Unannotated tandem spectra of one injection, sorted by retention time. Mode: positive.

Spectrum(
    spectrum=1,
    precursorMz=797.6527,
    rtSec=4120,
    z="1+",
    peaks=[(95.0844, 2), (109.0998, 1), (135.1149, 1), (184.0707, 8), (185.0743, 1), (265.2488, 2), (493.4185, 14), (515.3996, 14), (519.4343, 1), (521.4488, 5), (541.4162, 1), (543.4302, 6), (547.4642, 3), (549.4794, 1), (569.4462, 3), (571.4608, 1), (575.4955, 3), (597.4771, 3), (603.5260, 5), (625.5078, 6), (738.5376, 1), (797.6523, 100)]
)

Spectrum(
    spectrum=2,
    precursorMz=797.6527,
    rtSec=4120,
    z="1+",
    peaks=[(487.5204, 5), (493.4928, 13), (515.4632, 100), (517.5089, 5), (521.5048, 6), (541.4961, 10), (543.5063, 46), (569.5133, 23), (571.5273, 11), (597.5804, 30), (603.6864, 9), (625.5762, 61), (653.6621, 6), (738.6348, 10)]
)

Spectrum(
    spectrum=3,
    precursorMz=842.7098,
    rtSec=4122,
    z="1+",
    peaks=[(184.0818, 50), (453.4412, 26), (503.1901, 27), (504.9510, 33), (515.3622, 35), (561.6794, 32), (566.6967, 83), (573.5456, 38), (574.4571, 33), (576.4765, 33), (585.9584, 48), (602.5392, 51), (616.2143, 33), (659.5117, 26), (760.8732, 43), (782.4985, 34), (783.6614, 47), (799.1315, 32), (822.8036, 23), (824.7382, 100), (825.3561, 33), (828.8097, 26)]
)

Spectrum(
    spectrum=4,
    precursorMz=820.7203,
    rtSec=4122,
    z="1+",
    peaks=[(95.0844, 16), (97.1000, 9), (109.0998, 15), (121.0996, 10), (123.1152, 8), (135.1150, 10), (146.9800, 17), (184.0708, 100), (237.2179, 10), (238.2218, 7), (519.4348, 7), (520.4374, 18), (521.4434, 28), (522.4531, 10), (523.4572, 9), (547.4651, 14), (548.4680, 35), (549.4716, 49), (575.4938, 10), (576.5010, 9), (577.5029, 13), (603.5189, 8)]
)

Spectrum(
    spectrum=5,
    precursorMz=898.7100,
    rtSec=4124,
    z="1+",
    peaks=[(184.0451, 100), (307.9233, 32), (321.2838, 32), (447.3431, 25), (488.0932, 17), (492.5847, 23), (520.5652, 47), (550.5989, 16), (599.5630, 21), (600.7372, 23), (614.6013, 35), (615.5645, 21), (616.7382, 45), (619.5614, 25), (642.4315, 35), (646.7787, 16), (729.7062, 21), (839.7217, 41), (840.6405, 22), (855.8572, 17), (880.0143, 25), (880.8528, 97)]
)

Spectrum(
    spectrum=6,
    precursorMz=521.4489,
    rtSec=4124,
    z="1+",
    peaks=[(93.0687, 13), (95.0844, 100), (97.1000, 40), (99.0793, 5), (107.0842, 12), (109.0999, 73), (111.0791, 7), (111.1154, 19), (121.0997, 45), (123.1153, 34), (135.1151, 41), (137.1308, 16), (139.1099, 6), (149.1305, 17), (151.1462, 5), (163.1459, 7), (183.1720, 16), (211.2025, 10), (219.2076, 10), (237.2181, 13), (265.2500, 9), (521.4479, 94)]
)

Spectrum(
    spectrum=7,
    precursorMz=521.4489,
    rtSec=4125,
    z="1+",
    peaks=[(109.0209, 14), (121.0774, 17), (123.0712, 23), (135.0479, 32), (137.0640, 11), (149.0793, 15), (165.1640, 11), (183.0857, 34), (191.1185, 12), (209.1120, 18), (211.0990, 55), (219.1297, 33), (237.1415, 95), (239.1868, 12), (247.2232, 28), (257.2703, 15), (265.2076, 100), (285.2079, 89), (293.2340, 23), (313.3643, 25), (321.3118, 24), (447.4219, 29)]
)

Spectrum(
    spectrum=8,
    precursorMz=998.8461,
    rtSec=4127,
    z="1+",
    peaks=[(313.2642, 31), (409.3592, 5), (427.3319, 21), (537.6119, 100), (555.4492, 51), (563.5621, 13), (581.6261, 7), (739.6558, 7), (938.2622, 5), (963.7468, 17), (980.0737, 7), (980.9824, 15)]
)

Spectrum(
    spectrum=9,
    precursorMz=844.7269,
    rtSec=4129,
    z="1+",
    peaks=[(184.0804, 83), (520.6956, 18), (521.3911, 19), (532.7000, 19), (547.4310, 21), (548.2294, 19), (550.5524, 19), (573.6047, 37), (578.8296, 19), (588.4062, 92), (591.2743, 17), (593.2692, 27), (616.4055, 19), (635.3225, 35), (647.4034, 20), (721.8231, 26), (785.5601, 49), (786.8523, 20), (801.9160, 18), (816.8125, 17), (826.7435, 100), (829.7588, 16)]
)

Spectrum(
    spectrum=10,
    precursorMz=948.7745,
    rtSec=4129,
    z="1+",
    peaks=[(491.4479, 79), (493.5579, 79), (507.4518, 48), (509.4580, 27), (574.5760, 39), (599.5865, 40), (601.6772, 61), (603.6861, 49), (605.6810, 21), (621.6102, 54), (626.6106, 26), (677.8125, 23), (697.5205, 26), (743.7748, 66), (761.7192, 55), (771.8783, 35), (789.7850, 30), (885.7877, 25), (888.8542, 50), (889.7472, 52), (930.5629, 100), (931.7216, 89)]
)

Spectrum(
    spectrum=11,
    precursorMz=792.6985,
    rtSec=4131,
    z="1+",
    peaks=[(465.5188, 18), (467.4725, 5), (491.5225, 10), (493.5280, 100), (495.4490, 69), (519.5378, 46), (521.5538, 73), (523.6345, 6), (547.4990, 41), (549.5797, 37), (575.6156, 48), (577.5344, 17), (603.5515, 47), (631.6848, 24), (757.7644, 7), (775.6676, 51)]
)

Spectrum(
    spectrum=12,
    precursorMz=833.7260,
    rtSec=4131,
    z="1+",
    peaks=[(184.0707, 100), (185.0742, 28), (186.0750, 19)]
)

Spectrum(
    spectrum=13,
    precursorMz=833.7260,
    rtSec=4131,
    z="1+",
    peaks=[(183.9665, 100), (185.0443, 30), (186.0515, 23), (407.4060, 5), (441.2287, 8), (521.6147, 10), (524.5519, 7), (536.6297, 6), (547.5726, 8), (549.4698, 6), (559.7122, 5), (563.6881, 5), (577.5417, 5), (673.6781, 12), (678.5863, 10), (692.7866, 6), (707.6400, 16), (757.6412, 5), (775.5712, 7), (815.5640, 19), (816.7865, 17), (818.8102, 9)]
)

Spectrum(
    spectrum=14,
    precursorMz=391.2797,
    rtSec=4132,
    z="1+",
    peaks=[(151.0570, 6), (195.1060, 22), (208.9405, 19), (263.1875, 8), (279.2466, 5), (293.1783, 9), (315.3131, 19), (317.0747, 24), (324.3212, 25), (331.0916, 6), (349.0598, 24), (350.0991, 16), (359.0779, 12), (373.2844, 100), (388.0303, 11)]
)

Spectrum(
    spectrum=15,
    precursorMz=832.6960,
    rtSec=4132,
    peaks=[(184.0463, 100), (185.0629, 28), (186.0189, 12), (691.8568, 7), (706.5890, 10), (815.8188, 8)]
)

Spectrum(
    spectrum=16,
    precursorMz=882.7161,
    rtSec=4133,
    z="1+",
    peaks=[(183.9789, 100), (375.2701, 8), (465.3476, 16), (546.3619, 11), (551.8647, 10), (564.9752, 13), (627.5952, 13), (628.5701, 8), (699.7626, 10), (754.5677, 11), (770.8806, 12), (783.2153, 21), (797.7288, 14), (822.6298, 20), (823.6619, 78), (824.3906, 14), (826.6471, 10), (827.2517, 9), (838.9498, 18), (853.4288, 11), (863.7809, 13), (865.2495, 9)]
)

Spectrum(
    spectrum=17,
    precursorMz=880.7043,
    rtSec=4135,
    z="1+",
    peaks=[(183.9738, 39), (820.7010, 15), (821.7045, 100), (837.7816, 9)]
)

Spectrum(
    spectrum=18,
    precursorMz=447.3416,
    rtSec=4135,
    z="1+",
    peaks=[(99.1331, 13), (141.0798, 74), (149.0190, 15), (289.1701, 100), (307.3239, 24), (388.2445, 6), (390.0023, 4), (391.3526, 5), (429.4116, 34), (430.3243, 11), (431.2261, 4), (438.3958, 10)]
)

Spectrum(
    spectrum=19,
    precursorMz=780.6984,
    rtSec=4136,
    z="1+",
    peaks=[(467.5460, 13), (481.4199, 100), (493.5808, 27), (495.5931, 21), (496.3952, 11), (507.4816, 49), (509.5105, 86), (521.5011, 49), (523.6039, 8), (535.5403, 33), (538.2699, 13), (549.7000, 29), (563.5487, 41), (577.5259, 16), (591.6588, 22), (609.9251, 10), (634.8085, 20), (682.7114, 15), (721.6239, 20), (737.9131, 17), (762.8505, 27), (763.7808, 15)]
)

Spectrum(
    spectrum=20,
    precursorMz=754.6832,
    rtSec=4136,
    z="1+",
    peaks=[(95.0845, 100), (97.1001, 24), (109.0999, 71), (111.1156, 15), (123.1154, 37), (137.1306, 20), (151.1461, 9), (155.1412, 5), (165.1617, 5), (179.1768, 5), (183.1718, 9), (211.2026, 19), (225.2183, 6), (239.2339, 12), (467.4028, 12), (481.4192, 49), (495.4341, 43), (509.4502, 57), (523.4650, 18), (537.4801, 20), (551.4947, 5), (565.5111, 6)]
)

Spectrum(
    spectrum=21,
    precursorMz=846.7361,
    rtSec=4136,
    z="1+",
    peaks=[(95.0844, 10), (109.0998, 7), (121.0997, 6), (135.1150, 5), (184.0708, 100), (185.0744, 7), (547.4623, 8), (548.4676, 11), (549.4718, 13), (574.4829, 8), (575.4879, 13), (601.5046, 4)]
)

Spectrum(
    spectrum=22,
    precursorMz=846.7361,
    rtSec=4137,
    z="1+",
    peaks=[(184.0771, 9), (546.3842, 11), (547.5426, 20), (548.5090, 19), (549.4567, 25), (551.5963, 5), (573.5593, 16), (574.5839, 27), (575.5005, 31), (577.5902, 10), (578.6564, 4), (590.6539, 5), (593.3985, 5), (601.6111, 12), (602.5028, 7), (603.6333, 12), (661.5905, 6), (811.7488, 11), (829.6637, 100), (830.3568, 4)]
)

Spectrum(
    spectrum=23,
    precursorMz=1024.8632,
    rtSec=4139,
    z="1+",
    peaks=[(313.2374, 12), (339.2700, 25), (388.0586, 14), (427.3890, 23), (448.0577, 8), (563.5683, 100), (565.7365, 8), (577.4807, 24), (581.6129, 30), (739.6533, 10), (742.4226, 9), (765.4635, 7), (768.2043, 7), (878.7396, 8), (937.0547, 14), (962.7657, 7), (965.5192, 12), (980.9982, 8), (989.8463, 18), (1006.1318, 21), (1007.0663, 44), (1007.9890, 13)]
)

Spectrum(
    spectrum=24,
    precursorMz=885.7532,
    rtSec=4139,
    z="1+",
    peaks=[(184.0709, 100), (185.0744, 13)]
)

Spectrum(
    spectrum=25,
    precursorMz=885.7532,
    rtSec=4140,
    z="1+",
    peaks=[(321.2704, 1), (323.2996, 1), (573.6987, 1), (602.5377, 1), (603.6169, 1), (613.7817, 1), (629.5678, 3), (633.7620, 1), (798.1931, 1), (809.6506, 1), (823.8492, 1), (827.4086, 1), (851.5017, 1), (866.9103, 2), (867.8557, 2), (885.7487, 100)]
)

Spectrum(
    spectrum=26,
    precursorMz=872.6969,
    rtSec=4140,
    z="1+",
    peaks=[(184.0458, 100), (255.1464, 5), (390.3451, 5), (500.3380, 5), (524.4233, 8), (543.4913, 7), (571.6247, 16), (573.5186, 9), (575.0717, 13), (575.7018, 8), (589.4457, 4), (591.4740, 16), (601.6144, 8), (617.6185, 4), (619.6471, 13), (633.7017, 9), (687.7894, 6), (813.6501, 17), (814.8108, 6), (830.2745, 4), (855.0237, 21), (855.9327, 38)]
)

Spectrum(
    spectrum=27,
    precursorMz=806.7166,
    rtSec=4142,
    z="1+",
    peaks=[(95.0844, 8), (109.0999, 6), (121.0996, 4), (184.0708, 100), (185.0743, 24), (186.0752, 9), (507.4332, 19), (509.4503, 4), (521.4488, 15), (535.4643, 17), (547.4645, 5), (561.4786, 9), (575.4965, 5), (589.5105, 8)]
)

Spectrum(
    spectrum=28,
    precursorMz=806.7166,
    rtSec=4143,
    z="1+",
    peaks=[(184.1418, 35), (185.1283, 10), (497.1717, 15), (498.4778, 8), (521.5268, 38), (535.6855, 49), (549.4369, 20), (550.5153, 25), (565.6028, 32), (589.6600, 37), (607.4790, 8), (617.5576, 49), (681.8140, 13), (682.6798, 44), (734.6974, 22), (746.5302, 29), (747.6218, 100), (770.8771, 15), (777.6200, 32), (788.8334, 79)]
)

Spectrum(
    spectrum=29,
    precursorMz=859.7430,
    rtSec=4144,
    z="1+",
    peaks=[(184.0709, 100), (185.0744, 22), (186.0752, 17)]
)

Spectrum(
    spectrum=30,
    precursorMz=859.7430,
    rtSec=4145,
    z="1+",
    peaks=[(184.0696, 60), (185.0660, 20), (185.9953, 25), (563.6582, 10), (575.7966, 19), (577.7578, 9), (578.6409, 12), (579.5243, 11), (587.6647, 9), (589.7727, 9), (604.4485, 12), (605.6388, 11), (621.7720, 9), (675.7832, 28), (718.7463, 12), (719.7527, 100), (758.7170, 9), (800.9990, 12), (801.7373, 12), (841.8521, 8), (842.8473, 31), (843.7993, 55)]
)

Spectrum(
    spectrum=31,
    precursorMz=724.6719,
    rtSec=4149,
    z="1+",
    peaks=[(361.3561, 21), (364.2123, 64), (425.4453, 30), (439.3529, 16), (451.4001, 84), (453.4090, 27), (465.5112, 5), (479.4451, 25), (535.5778, 22), (563.5402, 41), (666.5244, 8), (681.5682, 13), (705.9630, 11), (706.8448, 51), (707.6860, 100)]
)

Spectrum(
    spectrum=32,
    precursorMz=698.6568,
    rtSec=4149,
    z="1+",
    peaks=[(197.0583, 20), (221.2646, 9), (295.1822, 9), (371.2280, 8), (411.2966, 9), (425.3690, 50), (428.9643, 7), (439.3271, 13), (447.4757, 6), (509.6012, 10), (512.4179, 7), (537.6218, 19), (585.3880, 7), (600.6320, 20), (603.3845, 7), (611.4301, 9), (638.2649, 6), (655.4814, 7), (680.7609, 100), (681.6891, 67), (682.5894, 24), (689.9548, 7)]
)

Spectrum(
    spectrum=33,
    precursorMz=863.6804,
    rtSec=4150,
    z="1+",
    peaks=[(197.1263, 100), (211.0734, 10), (467.3892, 13), (501.5976, 10), (529.6605, 10), (535.4110, 12), (543.7931, 11), (585.8011, 11), (589.5894, 13), (611.5637, 13), (653.6942, 13), (667.7244, 36), (671.5082, 11), (679.6464, 37), (685.6257, 11), (725.6360, 21), (739.7438, 10), (767.6293, 11), (781.7755, 30), (821.6388, 12), (831.7639, 38), (845.7676, 10)]
)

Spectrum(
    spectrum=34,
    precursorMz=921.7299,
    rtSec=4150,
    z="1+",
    peaks=[(574.6354, 10), (575.5616, 24), (576.6901, 28), (599.5315, 7), (600.5862, 26), (601.5913, 8), (602.6382, 33), (621.5378, 18), (622.5381, 11), (623.5309, 13), (626.1703, 15), (627.0492, 8), (638.5934, 7), (648.5658, 7), (737.8580, 8), (738.7772, 21), (861.8300, 32), (862.6300, 83), (863.4867, 7), (886.7993, 8), (903.6410, 14), (904.7828, 100)]
)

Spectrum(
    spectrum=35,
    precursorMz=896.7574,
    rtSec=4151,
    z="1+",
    peaks=[(93.0687, 7), (95.0844, 22), (107.0842, 6), (109.0998, 14), (121.0996, 10), (123.1153, 11), (133.0993, 7), (135.1149, 8), (137.1305, 6), (147.1148, 5), (149.1305, 6), (161.1304, 6), (163.1460, 6), (175.1456, 6), (184.0707, 46), (245.2230, 6), (263.2333, 18), (337.2694, 6), (550.4838, 4), (597.4777, 7), (599.4946, 100), (601.5103, 6)]
)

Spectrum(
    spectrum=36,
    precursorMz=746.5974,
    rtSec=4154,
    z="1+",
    peaks=[(183.9953, 100), (605.6313, 11), (728.7097, 6)]
)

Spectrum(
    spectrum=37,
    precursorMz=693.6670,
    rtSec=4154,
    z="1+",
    peaks=[(95.0844, 34), (97.1000, 54), (109.0999, 24), (111.1155, 31), (123.1152, 15), (125.1307, 6), (137.1303, 8), (184.0705, 100), (185.0744, 15), (221.2234, 5), (239.2338, 27), (257.2436, 9), (313.2694, 45), (693.6568, 27)]
)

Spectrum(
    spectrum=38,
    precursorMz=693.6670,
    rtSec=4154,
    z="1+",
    peaks=[(313.2672, 30), (675.7311, 100)]
)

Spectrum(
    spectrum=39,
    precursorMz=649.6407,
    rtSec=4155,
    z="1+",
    peaks=[(95.0843, 49), (97.0999, 30), (99.1156, 22), (109.0997, 32), (111.1152, 17), (113.1309, 12), (123.1151, 20), (125.1309, 5), (127.1462, 11), (137.1306, 11), (141.1619, 7), (151.1466, 3), (155.1766, 4), (169.1935, 4), (183.2074, 4), (221.2235, 5), (239.2333, 39), (257.2433, 12), (297.2740, 26), (495.2362, 3), (536.5644, 3), (649.6382, 100)]
)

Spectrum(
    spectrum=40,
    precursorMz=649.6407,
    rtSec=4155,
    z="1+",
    peaks=[(127.1211, 12), (141.0848, 21), (155.1365, 24), (169.1363, 26), (183.1489, 27), (193.0856, 6), (197.2219, 27), (211.2585, 26), (221.1829, 11), (225.2739, 32), (239.2742, 53), (253.1983, 32), (257.2547, 6), (267.2725, 21), (281.3308, 13), (295.2805, 7), (297.2456, 44), (309.2658, 6), (375.3609, 100), (393.3947, 100), (593.5868, 8), (631.4371, 13)]
)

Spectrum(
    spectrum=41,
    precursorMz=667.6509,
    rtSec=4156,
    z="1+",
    peaks=[(93.0067, 25), (95.0832, 28), (109.0994, 37), (123.1154, 31), (161.1282, 23), (311.2893, 100), (312.2926, 75), (341.0628, 24), (389.9139, 21), (410.8158, 20), (424.8262, 22), (474.1238, 24), (484.9119, 21), (499.7807, 30), (525.7727, 24)]
)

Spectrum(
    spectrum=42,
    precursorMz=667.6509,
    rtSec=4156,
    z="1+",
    peaks=[(257.2058, 9), (311.2774, 33), (312.2990, 17), (313.3012, 16), (339.3815, 12), (367.2987, 10), (407.4576, 12), (421.4069, 13), (447.4981, 8), (449.4772, 17), (489.5335, 14), (515.4952, 11), (517.5365, 12), (529.5514, 12), (531.6393, 11), (543.6766, 10), (557.6281, 9), (571.6039, 20), (585.6906, 23), (611.6027, 12), (649.6738, 100), (650.7311, 13)]
)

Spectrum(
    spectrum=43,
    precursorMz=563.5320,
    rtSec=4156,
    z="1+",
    peaks=[(93.0685, 5), (95.0843, 40), (97.0999, 100), (107.0840, 4), (109.0998, 21), (111.1154, 57), (121.0996, 12), (123.1152, 12), (125.1310, 10), (135.1149, 12), (137.1307, 9), (149.1301, 7), (163.1469, 6), (197.0777, 12), (239.2328, 5), (247.2386, 5), (265.2498, 10), (297.2742, 4), (323.2900, 7), (563.5365, 39)]
)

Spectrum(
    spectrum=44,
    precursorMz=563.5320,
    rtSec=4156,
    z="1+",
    peaks=[(113.1126, 6), (121.1059, 3), (123.1039, 10), (135.1070, 14), (137.0943, 4), (149.0922, 4), (165.1668, 4), (197.0784, 7), (207.2546, 3), (225.2342, 5), (251.2274, 5), (263.2130, 4), (266.2725, 6), (279.2237, 7), (281.2744, 4), (283.2353, 5), (289.2840, 11), (307.2938, 25), (321.3956, 5), (504.4894, 4), (545.5773, 5), (563.5377, 100)]
)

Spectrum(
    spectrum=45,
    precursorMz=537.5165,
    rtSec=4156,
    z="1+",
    peaks=[(95.0844, 45), (97.1000, 24), (109.0997, 41), (111.1150, 10), (113.1316, 7), (123.1151, 26), (137.1308, 15), (149.0429, 20), (197.0774, 22), (239.2332, 34), (257.2446, 10), (281.0479, 17), (281.2917, 15), (282.0477, 22), (282.2752, 69), (284.9552, 14), (297.2751, 23), (299.0557, 21), (299.3022, 26), (300.0584, 18), (416.0284, 15), (537.5206, 100)]
)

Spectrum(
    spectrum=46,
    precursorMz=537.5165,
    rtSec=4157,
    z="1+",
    peaks=[(123.1138, 35), (137.1250, 11), (165.1579, 5), (197.1973, 42), (207.2477, 18), (209.1758, 27), (211.2063, 12), (239.2984, 100), (252.3014, 15), (281.2436, 57), (284.2043, 22), (285.2027, 15), (307.3255, 23), (333.2688, 15), (344.0837, 7), (355.3719, 21), (415.2028, 13), (477.5537, 30), (481.3792, 18), (508.3465, 18), (521.3984, 29)]
)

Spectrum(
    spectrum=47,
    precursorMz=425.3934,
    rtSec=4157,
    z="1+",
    peaks=[(95.0843, 25), (95.1304, 5), (97.0999, 20), (103.1369, 4), (109.0997, 61), (111.1166, 7), (114.0404, 5), (123.1153, 10), (127.1100, 100), (138.8169, 6), (145.1208, 22), (185.1516, 18), (197.0772, 6), (207.9618, 6), (209.1105, 5), (307.7098, 5), (326.0521, 6), (329.9532, 7), (330.9533, 10), (347.1459, 5), (372.7349, 5), (425.3968, 44)]
)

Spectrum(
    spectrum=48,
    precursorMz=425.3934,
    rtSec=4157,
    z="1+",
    peaks=[(97.1101, 9), (127.1350, 36), (155.2016, 47), (179.0529, 6), (236.9677, 4), (263.3244, 29), (281.3462, 100), (297.2972, 5), (300.2954, 6), (313.3651, 16), (333.2818, 4), (339.1914, 13), (407.3991, 19)]
)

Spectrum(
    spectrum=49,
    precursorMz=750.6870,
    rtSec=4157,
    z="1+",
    peaks=[(184.0708, 100), (185.0745, 23), (186.0751, 11), (361.2690, 6), (387.2848, 8), (400.9912, 4)]
)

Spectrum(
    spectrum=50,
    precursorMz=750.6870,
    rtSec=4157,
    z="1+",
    peaks=[(184.0207, 100), (185.1212, 20), (186.0525, 13), (361.2863, 42), (364.2516, 92), (387.4064, 39), (390.2796, 92), (392.4052, 10), (451.4325, 78), (465.5261, 14), (477.5734, 17), (479.4769, 25), (561.6525, 15), (562.4357, 8), (589.7048, 69), (609.6166, 19), (690.7582, 8), (692.9736, 12), (707.5292, 49), (708.5300, 10), (732.7422, 92), (733.7236, 91)]
)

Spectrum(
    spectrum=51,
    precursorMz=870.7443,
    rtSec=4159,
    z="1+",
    peaks=[(184.0547, 37), (490.5103, 17), (502.3433, 21), (503.1572, 7), (522.5371, 11), (531.5820, 11), (543.5028, 14), (549.6285, 20), (571.5933, 13), (575.5226, 11), (601.7112, 11), (613.7186, 35), (676.9618, 15), (685.3287, 6), (704.0570, 7), (746.8185, 7), (758.6956, 19), (783.0377, 15), (811.7819, 25), (813.7727, 9), (853.2905, 9), (853.9308, 100)]
)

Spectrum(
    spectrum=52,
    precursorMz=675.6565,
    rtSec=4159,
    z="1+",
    peaks=[(95.0844, 37), (97.1000, 100), (99.1157, 10), (107.0840, 5), (109.0998, 32), (111.1154, 58), (113.1310, 8), (121.0995, 15), (123.1152, 15), (125.1307, 16), (127.1468, 5), (135.1149, 14), (137.1304, 7), (149.1305, 7), (163.1462, 5), (239.2343, 5), (247.2390, 7), (265.2485, 17), (323.2893, 10), (419.4190, 5), (592.6340, 5), (675.6478, 50)]
)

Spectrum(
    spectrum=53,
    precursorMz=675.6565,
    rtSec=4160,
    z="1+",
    peaks=[(155.1685, 10), (169.2066, 10), (183.2136, 11), (197.2341, 10), (211.2400, 11), (225.2276, 10), (239.2382, 9), (253.2781, 11), (261.3074, 7), (265.2109, 12), (267.3181, 9), (281.2932, 12), (289.3301, 6), (321.3783, 12), (323.3410, 21), (337.3137, 20), (375.4300, 15), (393.3889, 33), (401.4216, 68), (419.4434, 100), (593.6652, 8), (657.7953, 26)]
)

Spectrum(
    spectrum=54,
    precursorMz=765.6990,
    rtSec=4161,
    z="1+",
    peaks=[(273.1812, 19), (327.3340, 13), (339.1471, 12), (433.3309, 14), (471.6613, 15), (499.4448, 15), (501.3712, 19), (527.3602, 13), (548.3912, 15), (619.8246, 68), (620.4634, 18), (621.0964, 12), (641.7297, 100), (642.6346, 10), (667.8239, 14), (668.4968, 10), (707.4214, 72), (709.6636, 30), (733.8295, 22), (734.7070, 17), (737.8536, 16), (747.7933, 25)]
)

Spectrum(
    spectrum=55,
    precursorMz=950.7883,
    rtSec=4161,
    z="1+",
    peaks=[(306.0345, 23), (464.3945, 24), (490.4734, 36), (492.3189, 35), (493.4796, 57), (509.3632, 51), (520.1545, 20), (546.4858, 78), (548.5655, 25), (603.6701, 52), (623.4766, 33), (645.8020, 48), (647.5468, 18), (669.5710, 22), (671.5792, 27), (763.7334, 44), (888.5126, 19), (890.6464, 44), (908.0643, 29), (923.2856, 26), (932.6155, 100), (933.6781, 73)]
)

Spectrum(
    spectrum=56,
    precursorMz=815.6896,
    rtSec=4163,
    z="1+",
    peaks=[(184.1468, 38), (285.3484, 16), (433.3856, 14), (487.4490, 10), (515.6857, 13), (533.6749, 25), (545.5891, 15), (547.4613, 15), (559.5454, 46), (560.5318, 16), (561.6639, 39), (575.5873, 14), (587.5432, 83), (589.0950, 11), (615.6633, 23), (643.6840, 13), (756.5090, 14), (771.8912, 15), (780.1588, 12), (788.0194, 11), (797.7163, 67), (799.6722, 100)]
)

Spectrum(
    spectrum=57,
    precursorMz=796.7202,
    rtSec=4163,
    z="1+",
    peaks=[(95.0844, 5), (146.9798, 8), (184.0707, 100), (496.4376, 9), (497.4399, 8), (522.4517, 5), (523.4574, 7), (550.4825, 10), (551.4866, 13), (579.5164, 5), (591.5630, 6), (737.5344, 12)]
)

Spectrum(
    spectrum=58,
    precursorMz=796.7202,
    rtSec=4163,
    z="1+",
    peaks=[(184.0885, 10), (495.4603, 28), (496.4751, 85), (497.5031, 65), (521.7490, 15), (522.6240, 37), (523.5441, 61), (524.4980, 29), (525.5286, 40), (549.5309, 27), (550.5225, 76), (551.5343, 100), (577.6392, 5), (578.5962, 26), (579.5530, 43), (737.6372, 67), (779.1488, 13), (779.8573, 37)]
)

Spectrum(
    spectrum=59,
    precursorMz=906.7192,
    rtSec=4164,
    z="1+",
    peaks=[(283.2983, 44), (311.3456, 42), (355.2637, 13), (366.4201, 11), (567.4944, 16), (596.4995, 12), (621.4355, 11), (623.6494, 18), (624.5411, 23), (625.6123, 17), (626.6285, 15), (653.9683, 13), (655.3146, 13), (769.7455, 10), (829.8563, 13), (845.6866, 21), (846.6521, 11), (847.6791, 100), (848.8003, 10), (887.9594, 31), (888.7860, 27), (889.6874, 51)]
)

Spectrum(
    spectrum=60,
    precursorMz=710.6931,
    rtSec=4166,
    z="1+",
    peaks=[(411.4308, 12), (437.4310, 10), (444.6602, 14), (454.3433, 17), (536.0159, 21), (564.6005, 18), (581.1578, 14), (586.6836, 18), (591.6953, 14), (619.5299, 10), (625.9417, 9), (633.2971, 17), (650.6029, 14), (651.6724, 17), (654.6497, 11), (667.4329, 10), (670.3611, 20), (675.7686, 10), (678.4496, 13), (692.0441, 23), (692.8983, 100), (693.6770, 79)]
)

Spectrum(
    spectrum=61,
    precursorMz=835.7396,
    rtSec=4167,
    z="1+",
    peaks=[(95.0829, 6), (117.9809, 6), (146.9790, 9), (167.7949, 6), (184.0704, 100), (356.6870, 7), (368.7004, 6), (467.0468, 6), (496.8716, 5), (536.4413, 6), (612.3475, 7), (642.2305, 6), (678.3879, 7), (743.6050, 6), (777.5934, 9)]
)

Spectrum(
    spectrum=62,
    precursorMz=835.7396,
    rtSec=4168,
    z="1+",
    peaks=[(505.8505, 24), (523.4874, 24), (537.2981, 38), (543.4798, 36), (555.4877, 57), (557.6760, 53), (563.4622, 38), (569.5516, 27), (581.4875, 64), (583.6229, 77), (591.6989, 23), (595.4503, 34), (597.5741, 39), (599.4496, 35), (609.5510, 35), (651.4569, 23), (777.6774, 100), (778.6865, 48), (793.7080, 50), (794.8549, 42), (818.6667, 28), (819.6354, 53)]
)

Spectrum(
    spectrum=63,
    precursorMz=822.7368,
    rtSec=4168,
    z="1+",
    peaks=[(95.0844, 23), (97.1000, 11), (109.0998, 17), (111.1153, 6), (121.0995, 11), (123.1154, 9), (135.1151, 13), (184.0707, 100), (237.2176, 7), (238.2208, 7), (265.2491, 10), (266.2527, 9), (521.4493, 17), (522.4526, 55), (523.4562, 61), (549.4773, 27), (550.4826, 39), (551.4871, 48), (576.4979, 24), (577.5027, 42), (604.5283, 11), (605.5327, 15)]
)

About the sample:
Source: Homo sapiens
Instrument: LTQ Orbitrap Velos
Extract: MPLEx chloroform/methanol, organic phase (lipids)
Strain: Calu-3
Method: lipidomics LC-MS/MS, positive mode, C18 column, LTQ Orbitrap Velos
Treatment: mock infection
Material: cultured lung cells, lipid extract
Time: 24 h
Dataset: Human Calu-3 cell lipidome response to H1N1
